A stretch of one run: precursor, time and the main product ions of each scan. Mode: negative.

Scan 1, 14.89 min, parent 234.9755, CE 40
59.014   100.0, 148.940   4.6, 190.986   3.3, 207.952   4.4, 234.976   3.4

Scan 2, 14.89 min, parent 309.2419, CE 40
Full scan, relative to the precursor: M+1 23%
255.202   2.3, 255.234   100.0, 255.265   3.1, 295.226   10.3, 302.278   2.1, 309.242   12.2

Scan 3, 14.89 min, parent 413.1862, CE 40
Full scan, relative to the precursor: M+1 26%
121.066   8.1, 154.948   26.1, 168.102   2.3, 168.963   100.0, 186.975   7.8, 306.863   2.3, 381.159   3.8, 395.171   3.3, 413.186   9.4

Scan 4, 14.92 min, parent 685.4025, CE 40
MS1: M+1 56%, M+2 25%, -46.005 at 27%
78.959   7.9, 152.997   8.8, 270.922   8.8, 302.272   14.2, 302.312   13.5, 363.148   32.4, 365.129   9.1, 381.160   100.0, 423.121   14.5, 441.126   12.8, 536.935   6.1, 569.167   7.0, 625.383   44.7

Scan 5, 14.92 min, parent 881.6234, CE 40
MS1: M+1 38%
123.837   3.1, 210.956   6.1, 255.235   6.1, 270.914   2.9, 302.300   11.3, 363.150   34.7, 365.129   12.4, 381.104   3.9, 381.160   100.0, 625.382   90.7

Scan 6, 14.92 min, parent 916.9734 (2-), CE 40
126.056   9.4, 138.056   7.0, 152.996   17.3, 170.046   6.2, 177.768   5.8, 179.472   7.0, 196.041   6.5, 216.606   6.5, 283.265   34.8, 290.089   50.1, 302.276   19.4, 302.318   12.0, 829.486   14.3, 916.977   100.0, 1542.835   12.0, 1543.856   14.2, 1544.844   18.5

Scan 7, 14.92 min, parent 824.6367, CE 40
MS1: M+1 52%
61.032   3.8, 66.912   4.2, 78.959   8.8, 132.108   4.2, 152.996   6.1, 255.233   84.0, 256.237   11.2, 279.151   5.2, 302.300   7.7, 374.968   4.4, 695.576   4.4, 762.611   5.3, 824.632   100.0

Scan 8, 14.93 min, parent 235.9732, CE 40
59.014   100.0, 60.017   2.1, 191.984   7.3, 208.951   2.8, 235.975   5.1

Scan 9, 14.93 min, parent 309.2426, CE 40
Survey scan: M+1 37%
255.234   100.0, 255.265   2.5, 295.226   11.3, 309.242   11.8

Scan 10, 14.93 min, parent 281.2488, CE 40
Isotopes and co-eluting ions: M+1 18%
281.171   1.1, 281.249   100.0, 281.307   0.7, 281.322   0.7

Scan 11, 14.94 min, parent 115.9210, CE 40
99.926   39.0, 100.926   1.1, 115.921   100.0

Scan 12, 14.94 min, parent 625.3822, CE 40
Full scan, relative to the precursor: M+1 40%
210.956   5.0, 212.936   2.1, 363.149   30.5, 365.129   7.4, 381.160   100.0, 609.349   2.5, 625.382   19.7

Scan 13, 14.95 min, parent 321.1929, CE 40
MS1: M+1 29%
74.991   5.1, 76.970   45.7, 93.001   3.2, 94.981   10.2, 96.960   2.0, 134.994   6.3, 136.973   2.9, 149.010   2.1, 150.989   7.2, 152.968   4.1, 287.151   6.3, 302.274   4.2, 302.314   3.7, 303.182   47.0, 305.161   5.9, 321.192   100.0

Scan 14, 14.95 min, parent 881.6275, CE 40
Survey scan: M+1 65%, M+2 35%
210.956   5.6, 255.234   9.8, 268.298   5.3, 302.281   12.2, 302.313   5.4, 363.150   26.3, 365.126   5.7, 381.160   100.0, 447.077   5.5, 625.381   69.0

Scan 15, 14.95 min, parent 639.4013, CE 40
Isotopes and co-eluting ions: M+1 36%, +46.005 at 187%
126.089   3.3, 224.972   4.6, 302.275   6.3, 302.315   6.4, 363.150   36.1, 379.145   5.5, 381.159   3.9, 395.176   100.0, 639.396   31.8

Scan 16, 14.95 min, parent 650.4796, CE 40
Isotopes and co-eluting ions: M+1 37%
78.959   19.0, 255.233   100.0, 256.237   37.5, 523.021   13.2, 573.895   14.6

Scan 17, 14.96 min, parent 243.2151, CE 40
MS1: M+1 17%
89.043   2.5, 101.044   1.8, 141.929   2.7, 142.925   7.6, 143.970   1.4, 171.180   1.4, 227.184   12.2, 243.215   100.0

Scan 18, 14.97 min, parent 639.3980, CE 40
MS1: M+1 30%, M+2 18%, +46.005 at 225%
67.004   2.7, 67.041   2.8, 67.045   2.5, 172.931   3.0, 284.266   3.0, 302.298   8.6, 363.150   36.4, 379.143   7.2, 395.175   100.0, 395.234   4.7, 583.719   3.2, 591.005   3.1, 639.397   31.7

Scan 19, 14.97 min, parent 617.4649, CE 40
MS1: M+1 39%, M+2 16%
281.249   100.0

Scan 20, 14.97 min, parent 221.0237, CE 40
89.003   10.1, 149.111   2.6, 161.949   1.9, 177.017   2.8, 203.012   2.3, 221.024   100.0

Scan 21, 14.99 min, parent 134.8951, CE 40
99.926   5.6, 120.977   1.6, 134.895   100.0

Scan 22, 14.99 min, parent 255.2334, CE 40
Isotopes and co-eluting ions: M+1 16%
63.808   1.1, 255.234   100.0

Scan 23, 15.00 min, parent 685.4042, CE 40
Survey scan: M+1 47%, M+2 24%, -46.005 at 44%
78.959   11.5, 152.995   4.8, 210.956   5.8, 225.776   5.0, 253.897   4.8, 270.921   6.7, 302.275   4.9, 363.150   39.1, 365.128   7.9, 381.160   100.0, 441.126   11.3, 459.131   5.7, 542.900   5.5, 625.383   58.2

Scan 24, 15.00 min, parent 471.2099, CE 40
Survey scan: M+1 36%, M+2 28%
173.827   2.9, 208.977   70.2, 210.956   33.1, 212.935   7.6, 226.987   100.0, 244.999   2.9, 302.282   7.6, 363.149   24.8, 365.127   5.9, 381.160   77.4, 405.863   3.0, 437.167   3.2, 455.178   8.6, 455.415   2.7, 471.211   24.0

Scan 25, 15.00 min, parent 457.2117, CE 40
59.014   92.4, 64.981   5.8, 74.024   6.6, 86.900   6.4, 99.926   7.7, 139.070   6.3, 171.134   7.1, 175.023   30.2, 255.232   12.7, 281.249   100.0, 398.199   9.5, 457.207   94.6

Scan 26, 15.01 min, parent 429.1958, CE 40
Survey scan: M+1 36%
99.926   3.7, 100.934   4.7, 115.921   100.0, 116.929   6.6, 172.955   4.1, 281.249   8.9, 429.198   6.0

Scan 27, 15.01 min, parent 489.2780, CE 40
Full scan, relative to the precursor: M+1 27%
62.043   2.0, 131.014   4.8, 132.014   4.2, 133.010   16.6, 193.799   2.2, 226.269   2.3, 267.082   9.5, 283.111   100.0, 300.079   5.3, 302.287   4.8, 325.990   2.3, 473.299   2.1

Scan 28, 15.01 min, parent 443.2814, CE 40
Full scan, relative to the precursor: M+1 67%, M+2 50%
187.042   12.4, 255.234   100.0, 256.239   14.6, 302.292   27.6

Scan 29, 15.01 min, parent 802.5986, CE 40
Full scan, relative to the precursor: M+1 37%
78.959   14.1, 152.996   4.4, 281.249   100.0, 302.276   9.4, 302.311   7.7, 506.325   48.8, 652.916   4.4

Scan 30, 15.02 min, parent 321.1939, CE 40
55.926   2.4, 63.977   2.4, 75.962   2.4, 76.970   41.7, 94.981   6.1, 96.960   3.7, 134.994   2.8, 150.989   9.0, 152.968   4.8, 178.072   2.6, 197.140   2.6, 287.150   4.6, 302.300   3.5, 303.146   3.4, 303.182   36.7, 304.183   2.8, 305.161   6.2, 321.192   100.0

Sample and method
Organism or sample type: Mus musculus
Acquired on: Thermo Q Exactive HF hybrid Orbitrap
Preparation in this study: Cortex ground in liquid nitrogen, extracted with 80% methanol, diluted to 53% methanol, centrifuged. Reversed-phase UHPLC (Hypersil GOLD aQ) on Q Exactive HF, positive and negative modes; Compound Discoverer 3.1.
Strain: FVB129 (wild-type control for FMR1)
Genotype: wild type
Material: anterior cingulate cortex
Run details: treatment: WT; sample source: Anterior Cingulate Cortex
Title: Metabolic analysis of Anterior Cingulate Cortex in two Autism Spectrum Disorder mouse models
